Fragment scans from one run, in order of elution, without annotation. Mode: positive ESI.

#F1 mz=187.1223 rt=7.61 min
[187.1225,100]
[88.0215,18]
[122.9643,11]
[145.9805,4]
[166.1018,3]
[121.0401,2]

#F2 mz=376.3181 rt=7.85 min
[335.1661,100]
[376.3181,57]
[336.1694,24]
[333.1517,11]
[168.8302,7]
[303.9748,7]
[170.0345,6]
[80.8918,5]
[53.9493,4]

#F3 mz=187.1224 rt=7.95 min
[187.1223,100]
[122.9649,14]
[88.0218,14]
[116.1070,3]
[173.0548,2]
[121.1150,2]

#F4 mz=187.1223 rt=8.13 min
[187.1225,100]
[88.0216,14]
[122.9639,11]
[61.9094,1]

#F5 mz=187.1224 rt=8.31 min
[187.1224,100]
[88.0215,12]
[122.9640,9]
[145.9798,2]
[108.0479,2]
[104.9536,2]
[72.1069,1]

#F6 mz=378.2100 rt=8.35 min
[337.1821,100]
[355.1923,59]
[335.1654,36]
[338.1859,6]
[315.6706,5]
[356.1984,5]
[233.0359,5]
[333.1509,5]

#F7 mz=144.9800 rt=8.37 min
[121.9659,100]
[62.9294,18]
[103.9554,12]
[144.9820,4]
[120.9648,2]

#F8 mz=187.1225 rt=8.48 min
[187.1224,100]
[88.0216,10]
[122.9641,7]
[172.0972,1]
[81.8880,1]
[63.0490,1]
[52.9469,1]
[56.0417,1]

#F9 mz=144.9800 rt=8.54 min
[121.9659,100]
[62.9293,21]
[103.9554,12]
[144.9822,4]
[120.9646,1]
[122.9696,1]

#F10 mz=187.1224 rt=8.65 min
[187.1222,100]
[122.9643,9]
[88.0214,8]
[150.9565,1]

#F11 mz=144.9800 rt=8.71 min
[121.9659,100]
[62.9293,19]
[103.9554,14]
[144.9820,3]
[120.9646,1]

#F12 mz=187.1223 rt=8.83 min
[187.1224,100]
[88.0216,6]
[122.9640,5]
[83.0856,2]
[145.9797,1]
[111.0271,1]

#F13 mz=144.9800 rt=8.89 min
[121.9659,100]
[62.9294,20]
[103.9554,14]
[144.9820,4]
[120.9648,3]

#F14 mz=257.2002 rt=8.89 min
[257.2008,100]
[173.9879,23]
[87.9768,9]
[167.0897,5]
[207.2276,5]
[60.0344,5]

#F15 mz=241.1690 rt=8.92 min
[241.1689,100]
[50.9072,3]

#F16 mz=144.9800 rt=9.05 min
[121.9659,100]
[62.9294,20]
[103.9554,14]
[144.9819,4]
[120.9646,2]
[131.9616,2]

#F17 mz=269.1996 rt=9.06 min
[269.2013,100]
[87.9768,5]
[56.8962,5]
[71.9068,5]

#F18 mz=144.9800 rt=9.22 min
[121.9659,100]
[62.9293,20]
[103.9554,12]
[144.9818,4]
[120.9645,2]

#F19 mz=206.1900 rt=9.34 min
[206.1899,100]
[115.9639,99]
[133.9745,24]
[162.1271,12]
[113.9634,12]
[184.0014,9]
[165.9906,7]
[148.1117,4]
[116.9719,4]
[131.9738,3]
[122.0959,2]
[134.0955,2]
[116.0526,2]
[114.9666,2]
[149.0691,2]
[88.0214,2]
[60.9955,2]

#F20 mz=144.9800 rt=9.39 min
[121.9660,100]
[62.9294,18]
[103.9554,12]
[144.9821,3]
[120.9645,3]

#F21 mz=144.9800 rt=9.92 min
[121.9660,100]
[62.9293,19]
[103.9555,11]
[144.9823,4]
[120.9651,2]

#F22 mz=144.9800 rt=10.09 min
[121.9660,100]
[62.9293,18]
[103.9555,14]
[144.9819,6]
[61.9281,1]

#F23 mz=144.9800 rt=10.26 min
[121.9659,100]
[62.9294,19]
[103.9555,17]
[144.9818,6]
[120.9653,2]

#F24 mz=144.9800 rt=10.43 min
[121.9659,100]
[62.9293,19]
[103.9555,15]
[144.9819,6]
[120.9647,2]
[122.9691,2]
[125.8772,1]
[111.8661,1]

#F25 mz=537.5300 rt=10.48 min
[282.2784,100]
[281.2947,33]
[299.3055,20]
[283.2808,7]
[339.3318,4]
[215.8250,4]

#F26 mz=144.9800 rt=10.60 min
[121.9660,100]
[62.9293,18]
[103.9556,14]
[144.9826,2]
[122.9703,1]

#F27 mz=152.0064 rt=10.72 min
[88.0041,100]
[97.0094,36]
[89.0019,13]
[115.9634,12]
[111.0196,10]
[98.0068,9]
[135.0552,9]
[100.0140,9]
[121.8966,8]
[50.0469,7]

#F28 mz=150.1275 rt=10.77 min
[150.1275,100]
[92.9309,2]

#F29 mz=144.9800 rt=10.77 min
[121.9659,100]
[62.9294,18]
[103.9552,11]
[144.9824,2]
[134.0529,1]

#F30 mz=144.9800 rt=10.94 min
[121.9660,100]
[62.9293,15]
[103.9552,15]
[144.9822,4]
[120.9645,2]

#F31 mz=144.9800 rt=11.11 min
[121.9660,100]
[62.9294,18]
[103.9555,16]
[144.9824,6]

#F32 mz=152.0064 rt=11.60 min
[88.0042,100]
[97.0096,48]
[115.9642,16]
[72.9366,14]
[68.0495,12]
[133.9748,12]
[81.0807,12]
[92.0541,11]
[131.9635,11]
[140.8300,11]
[53.0166,9]

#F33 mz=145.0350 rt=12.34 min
[122.0190,100]
[121.9659,21]
[84.9597,10]
[97.0075,7]
[104.0085,3]
[62.9293,3]
[103.9554,3]
[126.9554,3]
[102.9702,2]
[78.9970,2]
[123.0221,1]

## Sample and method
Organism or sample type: Rattus
MS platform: Q Exactive
Preparation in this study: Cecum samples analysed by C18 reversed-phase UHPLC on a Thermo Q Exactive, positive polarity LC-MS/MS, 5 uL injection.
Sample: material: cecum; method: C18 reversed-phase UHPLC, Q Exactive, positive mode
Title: SEED - Rat Cecum
MassIVE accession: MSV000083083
